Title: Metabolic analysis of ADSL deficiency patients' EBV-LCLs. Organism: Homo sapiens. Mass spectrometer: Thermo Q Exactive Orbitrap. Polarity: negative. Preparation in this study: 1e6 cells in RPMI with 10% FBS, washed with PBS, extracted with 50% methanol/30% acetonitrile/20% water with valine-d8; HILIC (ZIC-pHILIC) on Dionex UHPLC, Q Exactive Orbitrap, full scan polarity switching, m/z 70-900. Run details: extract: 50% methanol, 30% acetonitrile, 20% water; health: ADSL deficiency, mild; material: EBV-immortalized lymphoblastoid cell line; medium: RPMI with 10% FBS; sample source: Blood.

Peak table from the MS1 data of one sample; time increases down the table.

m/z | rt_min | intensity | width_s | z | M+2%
213.150 | 1.45 | 1.3e5 | 15 | - | -
616.472 | 1.45 | 1.2e5 | 15 | - | -
209.155 | 1.45 | 1.1e5 | 5 | - | -
524.300 | 1.45 | 1.0e5 | 8 | - | -
287.223 | 1.45 | 8.5e4 | 6 | - | -
325.167 | 1.45 | 8.4e4 | 9 | - | -
730.540 | 1.45 | 7.6e4 | 19 | - | -
169.123 | 1.45 | 7.5e4 | 18 | - | -
255.160 | 1.45 | 6.7e4 | 9 | - | -
163.062 | 1.47 | 3.4e5 | 35 | - | -
498.290 | 1.47 | 3.4e5 | 10 | 1 | -
211.134 | 1.47 | 2.9e5 | 14 | - | -
273.135 | 1.47 | 2.1e5 | 15 | - | -
393.229 | 1.47 | 1.7e5 | 14 | - | -
199.134 | 1.47 | 1.5e5 | 21 | - | -
482.756 | 1.47 | 1.1e5 | 10 | 2 | -
221.082 | 1.47 | 1.1e5 | 15 | - | -
462.299 | 1.47 | 1.0e5 | 10 | - | -
395.271 | 1.47 | 9.7e4 | 6 | - | -
411.240 | 1.47 | 7.8e4 | 10 | - | -
778.527 | 1.47 | 7.6e4 | 14 | - | -
373.187 | 1.47 | 7.3e4 | 6 | - | -
299.027 | 1.47 | 6.2e4 | 6 | - | -
137.036 | 1.47 | 6.0e4 | 10 | - | -
480.310 | 1.49 | 2.7e5 | 13 | 1 | -
339.182 | 1.49 | 1.8e5 | 11 | - | -
153.092 | 1.49 | 1.2e5 | 20 | - | -
478.295 | 1.49 | 1.1e5 | 10 | - | -
132.929 | 1.49 | 6.8e4 | 9 | - | -
436.284 | 1.51 | 2.2e5 | 10 | - | -
582.342 | 1.51 | 1.8e5 | 10 | - | -
464.315 | 1.51 | 1.6e5 | 13 | - | -
835.592 | 1.51 | 1.2e5 | 16 | - | -
386.183 | 1.51 | 9.4e4 | 37 | - | -
197.118 | 1.51 | 6.9e4 | 10 | - | -
556.326 | 1.53 | 3.6e5 | 11 | 1 | -
448.307 | 1.53 | 2.3e5 | 10 | 1 | -
584.358 | 1.53 | 2.2e5 | 11 | 1 | -
482.255 | 1.53 | 1.7e5 | 15 | - | -
166.040 | 1.53 | 1.4e5 | 11 | - | -
155.108 | 1.53 | 1.3e5 | 45 | - | -
219.186 | 1.53 | 1.2e5 | 14 | - | -
211.098 | 1.53 | 1.1e5 | 24 | - | -
167.038 | 1.53 | 1.1e5 | 11 | - | -
329.161 | 1.53 | 9.6e4 | 15 | - | -
193.087 | 1.53 | 8.7e4 | 22 | - | -
209.118 | 1.53 | 7.2e4 | 9 | - | -
331.176 | 1.53 | 6.8e4 | 8 | - | -
540.332 | 1.53 | 5.9e4 | 8 | - | -
307.112 | 1.55 | 2.3e5 | 6 | - | -
185.118 | 1.55 | 1.6e5 | 13 | - | -
309.219 | 1.55 | 1.0e5 | 5 | - | -
195.103 | 1.55 | 7.5e4 | 8 | - | -
325.130 | 1.55 | 7.0e4 | 11 | - | -
181.087 | 1.58 | 9.7e4 | 20 | - | -
253.108 | 1.58 | 9.4e4 | 15 | - | -
355.177 | 1.58 | 8.9e4 | 14 | - | -
299.150 | 1.60 | 1.3e5 | 19 | - | -
257.140 | 1.60 | 1.1e5 | 19 | - | -
223.098 | 1.60 | 7.8e4 | 18 | - | -
105.038 | 1.60 | 7.8e4 | 9 | - | -
125.900 | 1.62 | 3.0e5 | 38 | - | -
199.098 | 1.62 | 2.0e5 | 10 | - | -
229.108 | 1.62 | 1.8e5 | 11 | - | -
197.082 | 1.62 | 1.5e5 | 14 | - | -
341.281 | 1.62 | 1.5e5 | 6 | - | -
303.233 | 1.62 | 1.5e5 | 59 | - | -
239.093 | 1.62 | 1.3e5 | 15 | - | -
317.161 | 1.62 | 9.7e4 | 9 | - | -
245.139 | 1.62 | 8.8e4 | 9 | - | -
213.113 | 1.62 | 8.6e4 | 15 | - | -
151.076 | 1.62 | 8.5e4 | 25 | - | -
187.007 | 1.62 | 7.8e4 | 13 | - | -
201.077 | 1.64 | 6.4e5 | 8 | - | -
245.103 | 1.64 | 6.1e5 | 8 | - | -
185.082 | 1.64 | 4.4e5 | 8 | - | -
231.087 | 1.64 | 4.1e5 | 6 | - | -
213.077 | 1.64 | 3.7e5 | 8 | - | -
243.087 | 1.64 | 3.7e5 | 9 | - | -
199.061 | 1.64 | 3.6e5 | 6 | - | -
259.119 | 1.64 | 2.8e5 | 5 | - | -
227.093 | 1.64 | 2.8e5 | 9 | - | -
227.129 | 1.64 | 2.2e5 | 19 | - | -
241.108 | 1.64 | 2.2e5 | 11 | - | -
226.109 | 1.64 | 2.2e5 | 6 | - | -
257.103 | 1.64 | 2.1e5 | 14 | - | -
233.103 | 1.64 | 2.1e5 | 9 | - | -
271.119 | 1.64 | 2.0e5 | 14 | - | -
187.098 | 1.64 | 2.0e5 | 11 | - | -
273.098 | 1.64 | 2.0e5 | 13 | - | -
243.124 | 1.64 | 1.9e5 | 25 | - | -
203.093 | 1.64 | 1.8e5 | 8 | - | -
269.103 | 1.64 | 1.8e5 | 14 | - | -
313.130 | 1.64 | 1.8e5 | 14 | - | -
287.114 | 1.64 | 1.8e5 | 9 | - | -
299.114 | 1.64 | 1.7e5 | 8 | - | -
247.119 | 1.64 | 1.6e5 | 6 | - | -
259.082 | 1.64 | 1.6e5 | 13 | - | -
275.114 | 1.64 | 1.6e5 | 6 | - | -
183.066 | 1.64 | 1.6e5 | 6 | - | -
301.130 | 1.64 | 1.6e5 | 9 | - | -
223.109 | 1.64 | 1.5e5 | 10 | - | -
211.061 | 1.64 | 1.5e5 | 6 | - | -
315.145 | 1.64 | 1.5e5 | 17 | - | -
285.135 | 1.64 | 1.5e5 | 18 | - | -
297.134 | 1.64 | 1.5e5 | 9 | - | -
183.103 | 1.64 | 1.4e5 | 11 | - | -
283.119 | 1.64 | 1.4e5 | 17 | - | -
283.155 | 1.64 | 1.4e5 | 20 | - | -
241.145 | 1.64 | 1.3e5 | 9 | - | -
316.140 | 1.64 | 1.3e5 | 5 | - | -
241.072 | 1.64 | 1.3e5 | 14 | - | -
255.124 | 1.64 | 1.3e5 | 19 | - | -
289.130 | 1.64 | 1.3e5 | 9 | - | -
215.129 | 1.64 | 1.2e5 | 9 | - | -
225.113 | 1.64 | 1.2e5 | 15 | - | -
173.118 | 1.64 | 1.2e5 | 17 | - | -
267.124 | 1.64 | 1.2e5 | 20 | - | -
355.140 | 1.64 | 1.1e5 | 5 | - | -
301.166 | 1.64 | 1.1e5 | 13 | - | -
271.083 | 1.64 | 1.1e5 | 14 | - | -
167.071 | 1.64 | 1.1e5 | 19 | - | -
225.077 | 1.64 | 1.1e5 | 9 | - | -
341.161 | 1.64 | 1.0e5 | 14 | - | -
182.046 | 1.64 | 1.0e5 | 5 | - | -
173.082 | 1.64 | 1.0e5 | 13 | - | -
287.150 | 1.64 | 1.0e5 | 9 | - | -
317.124 | 1.64 | 1.0e5 | 9 | - | -
125.061 | 1.64 | 1.0e5 | 18 | - | -
201.113 | 1.64 | 9.9e4 | 24 | - | -
224.093 | 1.64 | 9.5e4 | 8 | - | -
229.145 | 1.64 | 9.4e4 | 15 | - | -
343.140 | 1.64 | 9.2e4 | 8 | - | -
149.061 | 1.64 | 9.1e4 | 30 | - | -
331.140 | 1.64 | 8.7e4 | 11 | - | -
155.035 | 1.64 | 8.6e4 | 16 | - | -
257.176 | 1.64 | 8.5e4 | 11 | - | -
345.156 | 1.64 | 8.3e4 | 8 | - | -
139.076 | 1.64 | 8.2e4 | 25 | - | -
325.166 | 1.64 | 7.7e4 | 6 | - | -
153.056 | 1.64 | 7.5e4 | 18 | - | -
159.103 | 1.64 | 7.4e4 | 21 | - | -
123.045 | 1.64 | 7.2e4 | 20 | - | -
212.093 | 1.64 | 7.1e4 | 10 | - | -
156.067 | 1.66 | 5.5e5 | 8 | - | -
186.114 | 1.66 | 5.4e5 | 5 | - | -
178.051 | 1.66 | 5.2e5 | 5 | - | -
188.093 | 1.66 | 4.7e5 | 15 | - | -
187.061 | 1.66 | 2.9e5 | 15 | - | -
170.082 | 1.66 | 2.9e5 | 8 | - | -
229.072 | 1.66 | 2.6e5 | 11 | - | -
158.082 | 1.66 | 2.4e5 | 6 | - | -
242.104 | 1.66 | 2.2e5 | 13 | - | -
215.056 | 1.66 | 2.1e5 | 19 | - | -
255.088 | 1.66 | 1.9e5 | 11 | - | -
207.087 | 1.66 | 1.9e5 | 9 | - | -
185.046 | 1.66 | 1.9e5 | 13 | - | -
142.051 | 1.66 | 1.7e5 | 42 | - | -
217.108 | 1.66 | 1.7e5 | 6 | - | -
217.072 | 1.66 | 1.7e5 | 10 | - | -
189.077 | 1.66 | 1.6e5 | 20 | - | -
311.114 | 1.66 | 1.5e5 | 10 | - | -
285.098 | 1.66 | 1.3e5 | 8 | - | -
219.088 | 1.66 | 1.3e5 | 10 | - | -
240.088 | 1.66 | 1.3e5 | 18 | - | -
240.124 | 1.66 | 1.3e5 | 8 | - | -
261.098 | 1.66 | 1.2e5 | 8 | - | -
172.062 | 1.66 | 1.1e5 | 22 | - | -
312.146 | 1.66 | 1.1e5 | 8 | - | -
203.056 | 1.66 | 1.1e5 | 15 | - | -
172.098 | 1.66 | 1.1e5 | 6 | - | -
329.125 | 1.66 | 1.0e5 | 13 | - | -
198.077 | 1.66 | 1.0e5 | 6 | - | -
169.051 | 1.66 | 9.7e4 | 9 | - | -
315.109 | 1.66 | 8.8e4 | 13 | - | -
181.062 | 1.66 | 7.9e4 | 6 | - | -
295.119 | 1.66 | 7.7e4 | 14 | - | -
297.098 | 1.66 | 7.6e4 | 18 | - | -
214.072 | 1.66 | 6.9e4 | 26 | - | -
277.108 | 1.66 | 6.5e4 | 9 | - | -
176.039 | 1.68 | 6.1e5 | 6 | - | -
184.061 | 1.68 | 4.0e5 | 20 | - | -
244.119 | 1.68 | 3.1e5 | 15 | - | -
175.061 | 1.68 | 2.6e5 | 24 | - | -
247.082 | 1.68 | 2.4e5 | 9 | - | -
310.130 | 1.68 | 2.2e5 | 9 | - | -
201.088 | 1.68 | 1.0e5 | 6 | - | -
189.040 | 1.68 | 9.4e4 | 16 | - | -
186.077 | 1.68 | 8.2e4 | 18 | - | -
205.072 | 1.68 | 7.5e4 | 18 | - | -
177.077 | 1.68 | 6.1e4 | 11 | - | -
154.051 | 1.68 | 5.4e4 | 11 | - | -
140.072 | 1.70 | 5.7e5 | 23 | - | -
134.895 | 1.70 | 4.9e5 | 9 | - | -
122.968 | 1.70 | 4.1e5 | 5 | - | -
166.957 | 1.70 | 3.9e5 | 5 | - | -
161.046 | 1.70 | 2.7e5 | 24 | - | -
117.929 | 1.70 | 2.5e5 | 6 | - | -
140.978 | 1.70 | 2.4e5 | 6 | - | -
99.926 | 1.70 | 2.3e5 | 19 | - | -
156.943 | 1.70 | 1.7e5 | 18 | - | -
437.241 | 1.70 | 1.4e5 | 5 | - | -
84.991 | 1.70 | 1.0e5 | 18 | - | -
191.083 | 1.70 | 9.9e4 | 9 | - | -
190.016 | 1.70 | 9.4e4 | 15 | - | -
147.066 | 1.70 | 6.9e4 | 20 | - | -
599.501 | 1.70 | 5.2e4 | 21 | - | -
115.040 | 1.72 | 4.2e5 | 109 | - | -
147.030 | 1.72 | 4.1e5 | 19 | - | -
193.072 | 1.72 | 2.8e5 | 18 | - | -
111.009 | 1.72 | 7.2e4 | 25 | - | -
221.067 | 1.72 | 5.4e4 | 13 | - | -
94.993 | 1.74 | 1.1e5 | 14 | - | -
179.056 | 1.74 | 1.0e5 | 38 | - | -
194.869 | 1.74 | 8.0e4 | 20 | - | -
235.082 | 1.74 | 6.7e4 | 13 | - | -
213.053 | 1.74 | 5.8e4 | 9 | - | -
97.041 | 1.74 | 5.7e4 | 29 | - | -
174.077 | 1.77 | 7.9e4 | 18 | - | -
136.863 | 1.77 | 7.1e4 | 18 | - | -
80.965 | 1.79 | 2.7e5 | 296 | - | -
164.035 | 1.79 | 2.5e5 | 29 | - | -
134.865 | 1.79 | 1.3e5 | 14 | - | -
196.867 | 1.79 | 9.9e4 | 18 | - | -
220.083 | 1.81 | 9.0e4 | 22 | - | -
219.143 | 1.81 | 5.6e4 | 20 | - | -
139.007 | 1.81 | 4.8e4 | 11 | - | -
125.900 | 1.83 | 3.5e5 | 13 | - | -
107.934 | 1.83 | 2.3e5 | 22 | - | -
192.034 | 1.83 | 1.1e5 | 8 | - | -
203.834 | 1.83 | 6.8e4 | 10 | - | -
214.833 | 1.83 | 6.1e4 | 9 | - | -
205.832 | 1.83 | 5.5e4 | 9 | - | -
212.835 | 1.83 | 5.4e4 | 10 | - | -
200.174 | 1.83 | 5.4e4 | 11 | - | -
222.915 | 1.83 | 5.2e4 | 19 | - | -
118.051 | 1.85 | 1.3e5 | 23 | - | -
144.067 | 1.85 | 9.8e4 | 34 | - | -
146.046 | 1.85 | 6.3e4 | 20 | - | -
94.984 | 1.85 | 5.2e4 | 8 | - | -
222.765 | 1.85 | 5.0e4 | 13 | - | -
116.035 | 1.87 | 1.0e5 | 34 | - | -
103.015 | 1.87 | 7.0e4 | 20 | - | -
190.072 | 1.89 | 8.2e4 | 26 | - | -
102.020 | 1.89 | 5.5e4 | 18 | - | -
114.902 | 1.89 | 5.3e4 | 13 | - | -
475.171 | 1.91 | 6.8e4 | 16 | - | -
837.549 | 1.91 | 4.9e4 | 9 | - | -
103.999 | 1.93 | 5.5e5 | 24 | - | -
873.608 | 1.93 | 5.1e4 | 18 | - | -
556.326 | 1.93 | 5.1e4 | 11 | - | -
94.030 | 1.96 | 9.3e4 | 40 | - | -
166.041 | 1.96 | 7.2e4 | 20 | - | -
480.310 | 1.96 | 5.3e4 | 11 | - | -
127.051 | 1.98 | 6.2e4 | 13 | - | -
121.066 | 1.98 | 6.2e4 | 31 | - | -
141.924 | 1.98 | 5.1e4 | 15 | - | -
371.066 | 2.00 | 6.0e4 | 44 | - | -
339.182 | 2.00 | 5.1e4 | 16 | - | -
235.122 | 2.02 | 5.9e4 | 11 | - | -
235.134 | 2.02 | 5.2e4 | 6 | - | -
273.135 | 2.02 | 5.0e4 | 18 | - | -
104.987 | 2.04 | 8.7e4 | 13 | - | -
163.113 | 2.04 | 6.2e4 | 34 | - | -
137.061 | 2.04 | 5.2e4 | 23 | - | -
76.988 | 2.06 | 7.4e4 | 16 | - | -
98.949 | 2.08 | 9.4e4 | 14 | - | -
97.030 | 2.08 | 7.6e4 | 42 | - | -
188.986 | 2.08 | 6.6e4 | 6 | - | -
264.161 | 2.10 | 7.4e4 | 280 | - | -
114.935 | 2.10 | 6.3e4 | 30 | - | -
89.043 | 2.10 | 6.2e4 | 29 | - | -
120.067 | 2.12 | 9.5e4 | 13 | - | -
160.949 | 2.12 | 5.3e4 | 18 | - | -
137.024 | 2.14 | 8.0e4 | 18 | - | -
268.925 | 2.14 | 6.9e4 | 26 | - | -
202.109 | 2.16 | 1.4e5 | 16 | - | -
94.030 | 2.16 | 1.1e5 | 15 | - | -
141.056 | 2.16 | 1.1e5 | 59 | - | -
105.038 | 2.16 | 9.4e4 | 18 | - | -
166.040 | 2.16 | 7.0e4 | 7 | - | -
167.035 | 2.16 | 6.6e4 | 10 | - | -
72.009 | 2.16 | 6.4e4 | 29 | - | -
171.031 | 2.16 | 6.2e4 | 25 | - | -
75.015 | 2.19 | 5.6e5 | 6 | - | -
75.002 | 2.19 | 5.0e5 | 10 | - | -
93.019 | 2.19 | 1.0e5 | 28 | - | -
297.244 | 2.19 | 9.3e4 | 13 | - | -
325.156 | 2.19 | 7.7e4 | 10 | - | -
219.141 | 2.19 | 7.5e4 | 6 | - | -
203.093 | 2.19 | 6.7e4 | 11 | - | -
150.056 | 2.19 | 6.1e4 | 12 | - | -
219.186 | 2.21 | 1.4e5 | 38 | - | -
75.027 | 2.21 | 1.2e5 | 5 | - | -
75.018 | 2.21 | 8.0e4 | 28 | - | -
120.046 | 2.21 | 7.6e4 | 10 | - | -
128.072 | 2.21 | 5.7e4 | 21 | - | -
290.029 | 2.21 | 5.7e4 | 25 | - | -
98.025 | 2.23 | 4.4e5 | 123 | - | -
125.900 | 2.23 | 3.0e5 | 14 | - | -
205.832 | 2.23 | 1.5e5 | 14 | - | -
219.164 | 2.23 | 1.5e5 | 304 | - | -
180.813 | 2.23 | 1.2e5 | 17 | - | -
204.913 | 2.23 | 9.2e4 | 22 | - | -
136.863 | 2.23 | 6.9e4 | 12 | - | -
217.083 | 2.25 | 7.5e4 | 18 | - | -
213.113 | 2.25 | 5.9e4 | 11 | - | -
75.026 | 2.27 | 1.5e5 | 25 | - | -
219.167 | 2.27 | 1.4e5 | 28 | - | -
206.950 | 2.27 | 1.3e5 | 102 | - | -
134.865 | 2.27 | 1.3e5 | 14 | - | -
74.990 | 2.27 | 1.1e5 | 9 | - | -
224.763 | 2.27 | 1.0e5 | 12 | - | -
272.922 | 2.27 | 6.2e4 | 22 | - | -
75.002 | 2.29 | 4.8e5 | 25 | - | -
192.067 | 2.29 | 2.4e5 | 9 | - | -
294.904 | 2.29 | 2.3e5 | 30 | - | -
188.093 | 2.29 | 1.6e5 | 7 | - | -
232.925 | 2.29 | 1.4e5 | 22 | - | -
158.082 | 2.29 | 1.3e5 | 10 | - | -
186.974 | 2.29 | 1.2e5 | 11 | - | -
171.012 | 2.29 | 9.2e4 | 10 | - | -
189.077 | 2.29 | 8.6e4 | 15 | - | -
219.208 | 2.29 | 8.1e4 | 21 | - | -
162.903 | 2.29 | 7.5e4 | 9 | - | -
207.012 | 2.29 | 7.3e4 | 12 | - | -
166.023 | 2.29 | 6.9e4 | 17 | - | -
176.976 | 2.29 | 6.6e4 | 12 | - | -
163.076 | 2.29 | 6.5e4 | 17 | - | -
219.145 | 2.29 | 6.3e4 | 16 | - | -
221.801 | 2.29 | 6.2e4 | 11 | - | -
170.997 | 2.31 | 5.7e5 | 52 | - | -
228.932 | 2.31 | 5.1e5 | 33 | - | -
107.934 | 2.31 | 2.8e5 | 19 | - | -
178.051 | 2.31 | 1.9e5 | 16 | - | -
115.001 | 2.31 | 1.7e5 | 29 | - | -
176.039 | 2.31 | 1.6e5 | 20 | - | -
219.186 | 2.31 | 1.3e5 | 11 | - | -
186.113 | 2.31 | 1.0e5 | 11 | - | -
169.123 | 2.31 | 8.5e4 | 16 | - | -
136.048 | 2.31 | 8.3e4 | 12 | - | -
191.083 | 2.31 | 7.8e4 | 9 | - | -
172.040 | 2.31 | 6.4e4 | 6 | - | -
105.936 | 2.33 | 6.2e5 | 21 | - | -
78.919 | 2.33 | 2.2e5 | 55 | - | -
203.834 | 2.33 | 1.6e5 | 15 | - | -
400.868 | 2.33 | 1.5e5 | 16 | - | -
71.011 | 2.33 | 1.5e5 | 31 | - | -
219.107 | 2.33 | 9.3e4 | 11 | - | -
207.830 | 2.33 | 7.8e4 | 12 | - | -
114.902 | 2.33 | 7.6e4 | 16 | - | -
174.955 | 2.35 | 1.2e5 | 16 | - | -
109.041 | 2.35 | 1.2e5 | 34 | - | -
124.002 | 2.35 | 1.0e5 | 9 | - | -
235.954 | 2.35 | 8.7e4 | 16 | - | -
312.915 | 2.35 | 8.6e4 | 14 | - | -
244.906 | 2.35 | 7.2e4 | 10 | - | -
252.884 | 2.35 | 6.9e4 | 11 | - | -
194.906 | 2.37 | 6.4e5 | 21 | - | -
125.900 | 2.37 | 2.7e5 | 13 | - | -
334.897 | 2.37 | 2.3e5 | 21 | - | -
146.966 | 2.37 | 7.3e4 | 22 | - | -
93.019 | 2.39 | 1.0e5 | 25 | - | -
377.983 | 2.39 | 7.1e4 | 17 | - | -
117.929 | 2.41 | 1.1e5 | 68 | - | -
221.150 | 2.41 | 9.2e4 | 55 | - | -
268.740 | 2.41 | 7.2e4 | 31 | - | -
272.884 | 2.41 | 5.7e4 | 16 | - | -
312.011 | 2.44 | 9.9e4 | 24 | - | -
146.046 | 2.44 | 5.8e4 | 25 | - | -
94.038 | 2.46 | 3.7e5 | 378 | - | -
108.022 | 2.46 | 9.6e4 | 26 | - | -
244.171 | 2.46 | 8.0e4 | 11 | - | -
84.991 | 2.46 | 6.3e4 | 5 | - | -
298.047 | 2.46 | 6.0e4 | 12 | - | -
325.185 | 2.46 | 5.3e4 | 14 | - | -
134.973 | 2.46 | 5.3e4 | 15 | - | -
183.139 | 2.46 | 5.1e4 | 13 | - | -
75.011 | 2.48 | 4.3e5 | 14 | - | -
180.067 | 2.48 | 1.0e5 | 50 | - | -
766.530 | 2.48 | 9.9e4 | 8 | 1 | -
748.529 | 2.48 | 8.5e4 | 6 | - | -
118.005 | 2.48 | 7.8e4 | 34 | - | -
163.040 | 2.48 | 5.8e4 | 8 | - | -
100.004 | 2.48 | 5.4e4 | 10 | - | -
165.092 | 2.48 | 4.9e4 | 6 | - | -
763.562 | 2.50 | 4.2e5 | 11 | 1 | -
262.145 | 2.50 | 1.9e5 | 16 | - | -
337.906 | 2.50 | 1.3e5 | 19 | - | -
185.118 | 2.50 | 1.0e5 | 36 | - | -
444.200 | 2.50 | 9.9e4 | 14 | - | -
253.145 | 2.50 | 9.6e4 | 16 | - | -
822.581 | 2.50 | 9.2e4 | 10 | - | -
205.867 | 2.50 | 7.8e4 | 6 | - | -
265.108 | 2.50 | 7.2e4 | 9 | - | -
141.011 | 2.50 | 5.6e4 | 13 | - | -
132.929 | 2.52 | 4.2e5 | 10 | - | -
199.007 | 2.52 | 2.5e5 | 13 | - | -
381.204 | 2.52 | 1.8e5 | 11 | - | -
153.092 | 2.52 | 9.5e4 | 23 | - | -
